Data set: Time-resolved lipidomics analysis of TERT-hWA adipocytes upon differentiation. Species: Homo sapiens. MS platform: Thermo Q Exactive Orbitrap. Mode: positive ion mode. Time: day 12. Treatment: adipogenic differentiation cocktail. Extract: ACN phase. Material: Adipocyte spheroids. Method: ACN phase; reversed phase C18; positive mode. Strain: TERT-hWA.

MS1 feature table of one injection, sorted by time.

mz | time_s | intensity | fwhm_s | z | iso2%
328.2485 | 1869 | 5.3e4 | 16 | - | -
480.8414 | 1872 | 1.4e5 | 293 | - | -
362.2167 | 1872 | 1.2e5 | 909 | - | -
300.1809 | 1872 | 6.5e4 | 58 | - | -
367.2102 | 1872 | 6.1e4 | 140 | - | -
400.2975 | 1874 | 8.1e4 | 574 | - | -
816.8425 | 1874 | 4.8e4 | 18 | - | -
631.8097 | 1877 | 5.6e4 | 32 | - | -
456.8475 | 1877 | 5.4e4 | 69 | - | -
388.8595 | 1877 | 4.6e4 | 24 | - | -
369.1890 | 1880 | 1.2e5 | 712 | - | -
300.2170 | 1880 | 5.3e4 | 29 | - | -
286.9076 | 1882 | 1.2e5 | 1170 | - | -
602.8507 | 1882 | 9.9e4 | 222 | - | -
309.1678 | 1882 | 9.8e4 | 709 | - | -
336.2383 | 1882 | 5.0e4 | 45 | - | -
616.8165 | 1885 | 9.9e4 | 198 | - | -
381.3412 | 1885 | 7.2e4 | 444 | - | -
588.5530 | 1885 | 6.6e4 | 119 | - | -
455.2261 | 1885 | 5.8e4 | 26 | - | -
524.8348 | 1885 | 4.7e4 | 32 | - | -
333.3002 | 1888 | 1.1e5 | 997 | - | -
251.1635 | 1888 | 1.1e5 | 758 | - | -
478.9274 | 1888 | 7.8e4 | 172 | - | -
563.3709 | 1888 | 6.9e4 | 492 | - | -
291.1936 | 1888 | 4.7e4 | 21 | - | -
317.1362 | 1890 | 8.8e4 | 758 | - | -
253.1050 | 1890 | 6.9e4 | 693 | - | -
290.9527 | 1890 | 5.3e4 | 21 | - | -
295.9427 | 1890 | 5.2e4 | 37 | - | -
301.9883 | 1893 | 5.6e4 | 63 | - | -
308.9405 | 1896 | 1.3e5 | 391 | - | -
295.1156 | 1896 | 1.2e5 | 710 | - | -
293.1363 | 1896 | 9.3e4 | 752 | - | -
288.2172 | 1896 | 7.2e4 | 1691 | - | -
462.1472 | 1896 | 6.6e4 | 32 | - | -
536.8036 | 1896 | 6.1e4 | 63 | - | -
820.7786 | 1896 | 6.0e4 | 24 | - | -
273.1390 | 1896 | 5.7e4 | 71 | - | -
534.8635 | 1898 | 1.3e5 | 386 | - | -
682.8071 | 1901 | 1.4e5 | 188 | - | -
344.8661 | 1901 | 1.3e5 | 874 | - | -
468.8156 | 1901 | 7.1e4 | 619 | - | -
303.9852 | 1901 | 6.1e4 | 82 | - | -
563.8223 | 1901 | 5.9e4 | 61 | - | -
371.8850 | 1901 | 5.8e4 | 42 | - | -
257.1750 | 1901 | 5.7e4 | 66 | - | -
416.3742 | 1901 | 4.5e4 | 21 | - | -
286.1653 | 1903 | 5.1e4 | 21 | - | -
400.8847 | 1906 | 7.6e4 | 21 | - | -
271.2272 | 1906 | 7.4e4 | 201 | - | -
307.1520 | 1906 | 5.4e4 | 48 | - | -
489.8767 | 1906 | 5.2e4 | 24 | - | -
268.1992 | 1906 | 5.1e4 | 29 | - | -
253.1420 | 1909 | 1.3e5 | 715 | - | -
297.1689 | 1909 | 8.9e4 | 707 | - | -
374.0636 | 1909 | 6.1e4 | 32 | - | -
387.1362 | 1909 | 5.8e4 | 53 | - | -
305.1722 | 1909 | 5.6e4 | 34 | - | -
659.5141 | 1909 | 5.0e4 | 40 | - | -
284.9936 | 1911 | 1.5e5 | 611 | - | -
469.3298 | 1911 | 1.3e5 | 827 | - | -
513.4199 | 1911 | 9.6e4 | 925 | - | -
337.2351 | 1911 | 9.1e4 | 1029 | - | -
277.1780 | 1911 | 8.1e4 | 922 | - | -
293.2100 | 1911 | 7.9e4 | 901 | - | -
498.4005 | 1911 | 7.3e4 | 77 | - | -
357.2039 | 1911 | 6.7e4 | 77 | - | -
493.8944 | 1911 | 5.2e4 | 29 | - | -
405.2640 | 1911 | 5.0e4 | 37 | - | -
297.2051 | 1911 | 4.7e4 | 16 | - | -
283.1524 | 1914 | 1.5e5 | 731 | - | -
293.1731 | 1914 | 1.4e5 | 638 | - | -
391.1077 | 1914 | 1.3e5 | 781 | - | -
385.2355 | 1914 | 1.0e5 | 808 | - | -
367.1732 | 1914 | 1.0e5 | 760 | - | -
255.1212 | 1914 | 8.4e4 | 840 | - | -
279.1210 | 1914 | 6.9e4 | 172 | - | -
334.2953 | 1914 | 4.8e4 | 19 | - | -
567.3220 | 1917 | 1.5e5 | 949 | - | -
281.2477 | 1917 | 1.4e5 | 880 | - | -
385.1543 | 1917 | 1.0e5 | 816 | - | -
477.3329 | 1917 | 6.4e4 | 21 | - | -
635.8802 | 1917 | 5.4e4 | 24 | - | -
820.7792 | 1917 | 5.3e4 | 32 | - | -
267.1580 | 1919 | 1.3e5 | 941 | - | -
573.8510 | 1919 | 1.2e5 | 288 | - | -
684.8041 | 1919 | 8.8e4 | 203 | - | -
311.2948 | 1919 | 6.2e4 | 32 | - | -
300.2168 | 1919 | 5.8e4 | 34 | - | -
319.2846 | 1919 | 5.7e4 | 58 | - | -
291.1569 | 1919 | 5.7e4 | 42 | - | -
546.9148 | 1919 | 5.3e4 | 26 | - | -
380.2285 | 1919 | 4.8e4 | 55 | - | -
469.3936 | 1922 | 1.0e5 | 808 | - | -
381.1890 | 1922 | 1.0e5 | 798 | - | -
560.5217 | 1922 | 7.7e4 | 42 | - | -
306.2427 | 1922 | 7.0e4 | 85 | - | -
353.1939 | 1922 | 6.3e4 | 222 | - | -
300.1138 | 1922 | 5.7e4 | 71 | - | -
353.2300 | 1922 | 5.4e4 | 45 | - | -
286.2745 | 1922 | 5.1e4 | 21 | - | -
372.0664 | 1922 | 4.7e4 | 24 | - | -
325.1628 | 1925 | 1.3e5 | 824 | - | -
548.8291 | 1925 | 1.2e5 | 277 | - | -
420.9687 | 1925 | 1.0e5 | 246 | - | -
738.8257 | 1925 | 6.2e4 | 71 | - | -
524.3959 | 1925 | 6.2e4 | 29 | - | -
267.2687 | 1925 | 5.3e4 | 50 | - | -
774.2743 | 1925 | 5.3e4 | 24 | - | -
256.1547 | 1925 | 5.3e4 | 16 | - | -
276.2618 | 1925 | 5.1e4 | 19 | - | -
352.9834 | 1927 | 1.0e5 | 301 | - | -
397.1840 | 1927 | 9.1e4 | 638 | - | -
283.1755 | 1927 | 8.2e4 | 127 | - | -
555.4664 | 1927 | 7.2e4 | 77 | - | -
289.1776 | 1927 | 6.1e4 | 108 | - | -
281.1000 | 1927 | 5.1e4 | 24 | - | -
395.3566 | 1930 | 1.2e5 | 1013 | - | -
455.3140 | 1930 | 7.8e4 | 960 | - | -
321.2057 | 1930 | 7.1e4 | 781 | - | -
310.2004 | 1930 | 6.6e4 | 21 | - | -
336.2384 | 1930 | 5.0e4 | 16 | - | -
283.2261 | 1933 | 8.0e4 | 848 | - | -
750.5595 | 1933 | 7.3e4 | 436 | - | -
316.2122 | 1933 | 6.4e4 | 143 | - | -
367.2100 | 1933 | 5.9e4 | 58 | - | -
585.4500 | 1933 | 5.3e4 | 48 | - | -
261.2428 | 1935 | 1.4e5 | 704 | - | -
337.1626 | 1935 | 8.2e4 | 685 | - | -
353.1575 | 1935 | 8.0e4 | 806 | - | -
468.8156 | 1935 | 7.0e4 | 11 | - | -
427.2458 | 1935 | 5.8e4 | 13 | - | -
304.2125 | 1935 | 5.1e4 | 53 | - | -
641.8384 | 1938 | 9.9e4 | 249 | - | -
311.2206 | 1938 | 7.3e4 | 798 | - | -
252.0507 | 1938 | 5.9e4 | 24 | - | -
624.9313 | 1938 | 5.8e4 | 21 | - | -
555.1773 | 1938 | 5.6e4 | 16 | - | -
672.5263 | 1938 | 5.6e4 | 69 | - | -
344.0351 | 1938 | 5.3e4 | 37 | - | -
299.1470 | 1941 | 1.5e5 | 726 | - | -
385.1841 | 1941 | 1.3e5 | 763 | - | -
541.4513 | 1941 | 7.7e4 | 805 | - | -
267.2321 | 1941 | 6.6e4 | 50 | - | -
588.5529 | 1941 | 6.1e4 | 18 | - | -
845.7995 | 1941 | 5.6e4 | 35 | - | -
278.1603 | 1941 | 5.3e4 | 19 | - | -
268.1991 | 1941 | 4.8e4 | 13 | - | -
349.0604 | 1943 | 1.6e5 | 973 | - | -
327.1785 | 1943 | 1.1e5 | 715 | - | -
325.1994 | 1943 | 9.5e4 | 819 | - | -
556.9443 | 1943 | 7.7e4 | 198 | - | -
409.9182 | 1943 | 7.6e4 | 222 | - | -
265.1050 | 1943 | 7.5e4 | 683 | - | -
818.7816 | 1943 | 7.1e4 | 172 | - | -
258.1704 | 1943 | 6.8e4 | 127 | - | -
538.1459 | 1943 | 6.3e4 | 148 | - | -
365.1937 | 1943 | 5.3e4 | 29 | - | -
332.8972 | 1943 | 5.3e4 | 29 | - | -
688.5223 | 1943 | 5.0e4 | 26 | - | -
323.1470 | 1946 | 1.2e5 | 806 | - | -
297.1314 | 1946 | 1.1e5 | 686 | - | -
563.3710 | 1946 | 6.8e4 | 29 | - | -
379.2525 | 1946 | 6.4e4 | 26 | - | -
355.1732 | 1946 | 6.3e4 | 19 | - | -
806.8132 | 1946 | 5.2e4 | 18 | - | -
560.5216 | 1946 | 4.9e4 | 16 | - | -
384.2081 | 1948 | 1.5e5 | 1016 | - | -
399.2003 | 1948 | 9.8e4 | 624 | - | -
709.8258 | 1948 | 8.4e4 | 191 | - | -
670.8382 | 1948 | 7.9e4 | 272 | - | -
339.1783 | 1948 | 7.0e4 | 24 | - | -
272.2588 | 1948 | 5.6e4 | 74 | - | -
287.1474 | 1948 | 5.0e4 | 24 | - | -
680.8673 | 1954 | 1.5e5 | 77 | - | -
311.2562 | 1954 | 1.2e5 | 1179 | - | -
762.8211 | 1954 | 1.0e5 | 37 | - | -
301.1636 | 1954 | 6.2e4 | 489 | - | -
748.8546 | 1956 | 1.6e5 | 13 | - | -
935.8064 | 1956 | 1.6e5 | 8 | - | -
277.9106 | 1956 | 1.6e5 | 19 | - | -
457.2779 | 1956 | 1.6e5 | 16 | - | -
261.1102 | 1956 | 1.5e5 | 1125 | - | -
719.8545 | 1956 | 1.4e5 | 53 | - | -
399.3086 | 1956 | 1.4e5 | 82 | - | -
1032.7728 | 1956 | 1.4e5 | 13 | - | -
694.8330 | 1956 | 1.3e5 | 66 | - | -
629.8636 | 1956 | 1.3e5 | 13 | - | -
413.8854 | 1956 | 1.3e5 | 11 | - | -
345.8980 | 1956 | 1.3e5 | 13 | - | -
787.8417 | 1956 | 1.3e5 | 16 | - | -
355.2816 | 1956 | 1.3e5 | 53 | - | -
257.1369 | 1956 | 1.2e5 | 444 | - | -
284.3314 | 1956 | 1.2e5 | 19 | - | -
315.1786 | 1956 | 1.2e5 | 64 | - | -
313.2356 | 1956 | 1.1e5 | 885 | - | -
443.3349 | 1956 | 1.1e5 | 132 | - | -
261.1313 | 1956 | 1.1e5 | 262 | - | -
488.9564 | 1956 | 1.1e5 | 206 | - | -
